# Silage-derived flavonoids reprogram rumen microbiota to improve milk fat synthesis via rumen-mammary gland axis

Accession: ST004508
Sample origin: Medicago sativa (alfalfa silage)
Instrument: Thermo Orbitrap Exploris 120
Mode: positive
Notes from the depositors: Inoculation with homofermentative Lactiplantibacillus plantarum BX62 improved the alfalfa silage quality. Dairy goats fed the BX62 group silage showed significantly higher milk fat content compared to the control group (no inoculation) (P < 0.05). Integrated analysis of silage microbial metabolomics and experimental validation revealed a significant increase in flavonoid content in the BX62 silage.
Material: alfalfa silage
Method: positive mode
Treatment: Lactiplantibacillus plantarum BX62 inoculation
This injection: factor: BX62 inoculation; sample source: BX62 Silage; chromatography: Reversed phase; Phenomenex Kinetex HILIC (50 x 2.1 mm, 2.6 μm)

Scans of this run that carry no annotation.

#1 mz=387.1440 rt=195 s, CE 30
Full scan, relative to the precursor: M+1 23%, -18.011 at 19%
131.0491 = 0.05
137.0597 = 1.00
138.0631 = 0.04
143.0488 = 0.03
151.0390 = 0.22
163.0756 = 0.04
167.0703 = 0.18
173.0598 = 0.05
175.0747 = 0.03
181.0495 = 0.22
191.0704 = 0.38
192.0752 = 0.02
203.0706 = 0.04
205.0857 = 0.04
233.0810 = 0.03
235.0968 = 0.06
337.1080 = 0.04
351.1238 = 0.03
355.1204 = 0.04
357.1339 = 0.26
358.1383 = 0.03
369.1327 = 0.03
387.1468 = 0.72

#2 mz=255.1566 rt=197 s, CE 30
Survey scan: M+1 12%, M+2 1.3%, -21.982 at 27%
81.0698 = 0.01
95.0855 = 0.01
255.1566 = 1.00

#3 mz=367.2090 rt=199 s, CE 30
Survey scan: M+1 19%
349.1994 = 0.03
367.2092 = 1.00

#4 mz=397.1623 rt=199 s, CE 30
126.9996 = 0.06
152.0567 = 0.04
188.0706 = 0.03
210.1847 = 0.05
231.1353 = 0.04
249.1464 = 0.37
250.1494 = 0.03
268.1911 = 0.06
275.1251 = 0.03
291.1557 = 0.03
293.1361 = 1.00
294.1394 = 0.11
311.1472 = 0.18
335.1456 = 0.09
353.1571 = 0.41
354.1584 = 0.05
367.1521 = 0.03
379.2463 = 0.05

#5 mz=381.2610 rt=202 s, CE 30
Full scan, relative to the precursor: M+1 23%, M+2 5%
84.0809 = 0.01
133.0317 = 0.01
136.0619 = 0.02
149.0960 = 0.01
338.2304 = 0.02
362.2035 = 0.01
363.2589 = 0.01
381.2609 = 1.00

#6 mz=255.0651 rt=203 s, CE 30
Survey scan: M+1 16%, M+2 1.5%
254.9953 = 0.01
255.0092 = 0.01
255.0652 = 1.00
255.1206 = 0.01
255.1559 = 0.08
255.1943 = 0.01

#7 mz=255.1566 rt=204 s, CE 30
254.9951 = 0.01
255.0093 = 0.01
255.0652 = 1.00
255.1207 = 0.01
255.1559 = 0.07

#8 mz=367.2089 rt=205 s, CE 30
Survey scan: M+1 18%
349.1999 = 0.01
367.2091 = 1.00

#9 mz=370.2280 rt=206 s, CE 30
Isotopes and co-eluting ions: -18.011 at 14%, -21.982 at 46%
225.1093 = 0.01
353.1921 = 0.01
370.2278 = 1.00

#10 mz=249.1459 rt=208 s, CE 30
55.0547 = 0.01
67.0548 = 0.01
69.0700 = 0.02
79.0545 = 0.01
81.0699 = 0.01
83.0855 = 0.01
93.0705 = 0.01
95.0855 = 0.02
97.0650 = 0.01
107.0496 = 0.01
107.0855 = 0.02
109.1023 = 0.01
111.0801 = 0.01
119.0854 = 0.01
121.1009 = 0.01
133.1007 = 0.01
134.0970 = 0.01
135.0441 = 0.02
135.0807 = 0.01
147.0440 = 0.01
147.1165 = 0.01
161.0992 = 0.01
171.1161 = 0.01
203.1424 = 0.01
231.1377 = 0.01
231.1753 = 0.01
249.1465 = 1.00

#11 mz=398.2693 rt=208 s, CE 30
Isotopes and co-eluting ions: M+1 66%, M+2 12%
70.0652 = 0.05
81.0700 = 0.03
93.0700 = 0.03
95.0857 = 0.03
100.0759 = 0.04
105.0698 = 0.03
107.0854 = 0.04
109.1012 = 0.02
114.0548 = 0.03
116.0709 = 0.06
119.0856 = 0.06
121.1014 = 0.03
128.0710 = 0.04
131.0858 = 0.03
132.1021 = 0.02
133.1011 = 0.04
145.1014 = 0.05
147.1170 = 0.03
157.1011 = 0.02
159.1175 = 0.02
160.0973 = 0.05
168.1019 = 0.11
173.1329 = 0.04
175.1484 = 0.03
185.1330 = 0.02
194.1181 = 0.08
198.1492 = 0.21
199.1499 = 0.02
209.1342 = 0.02
244.1560 = 0.04
260.1645 = 0.07
306.2073 = 0.03
367.2094 = 0.03
380.2590 = 0.15
381.2646 = 0.03
398.2694 = 1.00

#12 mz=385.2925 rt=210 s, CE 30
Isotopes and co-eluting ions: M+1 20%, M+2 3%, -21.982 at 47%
84.0808 = 0.01
367.2108 = 0.01
385.2917 = 1.00

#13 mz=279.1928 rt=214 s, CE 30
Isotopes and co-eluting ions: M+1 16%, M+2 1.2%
69.0699 = 0.01
81.0699 = 0.01
95.0857 = 0.01
279.1931 = 1.00

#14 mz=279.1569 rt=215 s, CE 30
279.1186 = 0.03
279.1578 = 0.09
279.1928 = 1.00
279.2715 = 0.01

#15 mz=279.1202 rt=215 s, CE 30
81.0697 = 0.17
279.1176 = 1.00

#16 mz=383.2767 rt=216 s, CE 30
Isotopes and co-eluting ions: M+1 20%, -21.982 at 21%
353.2672 = 0.01
383.2771 = 1.00

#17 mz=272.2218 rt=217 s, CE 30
271.0603 = 0.18
271.9861 = 0.01
272.0020 = 0.01
272.0635 = 1.00
272.1246 = 0.01
272.1398 = 0.01

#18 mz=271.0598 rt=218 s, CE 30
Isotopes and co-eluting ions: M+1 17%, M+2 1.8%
270.9829 = 0.01
271.0600 = 1.00
271.1214 = 0.01
271.1368 = 0.01

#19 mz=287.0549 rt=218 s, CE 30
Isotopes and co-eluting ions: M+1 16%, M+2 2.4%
201.1631 = 0.01
287.0550 = 1.00

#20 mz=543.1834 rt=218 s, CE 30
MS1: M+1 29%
307.1156 = 0.01
543.1833 = 1.00

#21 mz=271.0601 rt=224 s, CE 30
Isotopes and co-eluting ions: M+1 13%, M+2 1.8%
270.0843 = 0.03
270.9825 = 0.01
271.0600 = 1.00
271.1216 = 0.01
271.1371 = 0.01
271.2422 = 0.01

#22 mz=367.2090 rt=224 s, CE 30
251.0940 = 0.01
269.1058 = 0.02
279.8051 = 0.01
321.1644 = 0.01
321.2056 = 0.02
349.2041 = 0.05
367.2119 = 1.00

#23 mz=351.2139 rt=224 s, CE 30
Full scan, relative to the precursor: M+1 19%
333.2017 = 0.01
351.2142 = 1.00

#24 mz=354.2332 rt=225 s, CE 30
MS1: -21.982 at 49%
209.1163 = 0.01
354.2330 = 1.00

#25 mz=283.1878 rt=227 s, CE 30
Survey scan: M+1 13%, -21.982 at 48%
69.0699 = 0.02
71.0854 = 0.01
79.0541 = 0.01
81.0699 = 0.02
83.0490 = 0.01
83.0852 = 0.01
93.0697 = 0.01
95.0854 = 0.02
97.1010 = 0.01
105.0334 = 0.01
107.0855 = 0.01
109.1013 = 0.01
111.0804 = 0.01
120.0803 = 0.01
121.1010 = 0.01
123.1167 = 0.01
125.0961 = 0.01
135.1166 = 0.01
139.1113 = 0.01
149.1324 = 0.01
247.2405 = 0.01
265.2521 = 0.01
283.1878 = 1.00

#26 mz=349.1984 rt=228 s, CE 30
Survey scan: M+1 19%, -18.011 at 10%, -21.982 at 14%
60.0445 = 0.01
81.0698 = 0.01
120.0805 = 0.01
137.0571 = 0.01
221.1158 = 0.01
225.1100 = 0.01
235.1309 = 0.01
251.1256 = 0.01
261.1461 = 0.02
314.2699 = 0.01
331.1862 = 0.01
349.1985 = 1.00

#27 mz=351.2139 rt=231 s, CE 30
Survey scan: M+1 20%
333.2043 = 0.02
351.2142 = 1.00

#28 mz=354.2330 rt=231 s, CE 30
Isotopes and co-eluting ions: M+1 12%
335.2196 = 0.01
354.2330 = 1.00

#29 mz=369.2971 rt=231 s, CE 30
69.0699 = 0.01
81.0704 = 0.01
93.0699 = 0.01
95.0854 = 0.02
107.0857 = 0.01
109.1012 = 0.01
119.0855 = 0.01
121.1013 = 0.01
133.1012 = 0.01
135.1167 = 0.01
137.1324 = 0.01
147.1170 = 0.01
149.1326 = 0.01
161.1326 = 0.01
175.1482 = 0.01
191.1797 = 0.01
231.2092 = 0.01
272.1849 = 0.01
351.2169 = 0.01
369.2972 = 1.00

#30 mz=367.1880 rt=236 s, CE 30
86.0966 = 0.66
337.2726 = 0.49
367.1910 = 1.00

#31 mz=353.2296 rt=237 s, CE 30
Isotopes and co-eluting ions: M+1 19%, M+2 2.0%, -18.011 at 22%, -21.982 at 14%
335.2161 = 0.01
353.2297 = 1.00

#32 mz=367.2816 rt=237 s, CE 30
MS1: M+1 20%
86.0965 = 0.01
337.2716 = 0.01
367.2825 = 1.00

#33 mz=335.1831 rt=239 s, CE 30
121.0645 = 0.01
209.1150 = 0.19
210.1188 = 0.01
275.1991 = 0.02
289.1818 = 0.01
317.2086 = 0.15
318.2131 = 0.01
335.1814 = 1.00

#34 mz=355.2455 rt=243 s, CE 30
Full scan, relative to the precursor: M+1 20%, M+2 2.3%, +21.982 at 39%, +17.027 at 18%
62.0599 = 0.01
81.0698 = 0.01
93.0701 = 0.01
95.0855 = 0.01
109.1011 = 0.01
116.0706 = 0.01
238.1791 = 0.01
291.1953 = 0.01
336.2552 = 0.01
337.2545 = 0.01
355.2454 = 1.00

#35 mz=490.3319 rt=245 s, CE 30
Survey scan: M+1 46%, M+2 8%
70.0651 = 0.09
81.0699 = 0.11
93.0698 = 0.11
95.0856 = 0.09
105.0698 = 0.12
107.0855 = 0.11
109.1012 = 0.08
114.0550 = 0.08
116.0705 = 0.09
119.0855 = 0.18
121.1011 = 0.15
128.0706 = 0.31
131.0856 = 0.08
133.1013 = 0.11
135.1169 = 0.08
136.0620 = 0.08
143.0856 = 0.10
145.1014 = 0.19
152.0568 = 0.16
154.0863 = 0.13
157.1012 = 0.15
159.1168 = 0.09
168.1023 = 0.07
169.1018 = 0.11
171.1172 = 0.10
173.1330 = 0.07
175.1486 = 0.07
183.1170 = 0.09
194.1181 = 0.15
209.1323 = 0.09
211.1487 = 0.06
380.2587 = 0.24
398.2690 = 0.59
399.2731 = 0.11
472.3222 = 0.36
490.3279 = 1.00

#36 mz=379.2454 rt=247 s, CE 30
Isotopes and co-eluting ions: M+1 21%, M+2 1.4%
379.1166 = 0.01
379.2457 = 1.00

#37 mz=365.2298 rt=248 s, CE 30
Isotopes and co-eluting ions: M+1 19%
347.2585 = 0.01
365.2292 = 1.00

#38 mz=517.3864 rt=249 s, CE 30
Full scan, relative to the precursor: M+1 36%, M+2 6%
104.0707 = 0.01
141.0523 = 0.02
517.3864 = 1.00

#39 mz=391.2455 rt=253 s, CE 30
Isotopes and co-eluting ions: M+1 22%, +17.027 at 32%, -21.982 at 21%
72.0809 = 0.01
81.0699 = 0.01
86.0964 = 0.01
93.0696 = 0.01
95.0856 = 0.01
107.0856 = 0.01
119.0858 = 0.01
120.0807 = 0.01
121.1013 = 0.01
132.1021 = 0.01
253.1426 = 0.01
275.2022 = 0.01
284.2954 = 0.01
328.3210 = 0.02
331.1883 = 0.02
333.2032 = 0.01
391.2462 = 1.00

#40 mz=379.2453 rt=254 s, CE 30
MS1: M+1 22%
361.2343 = 0.01
379.2457 = 1.00
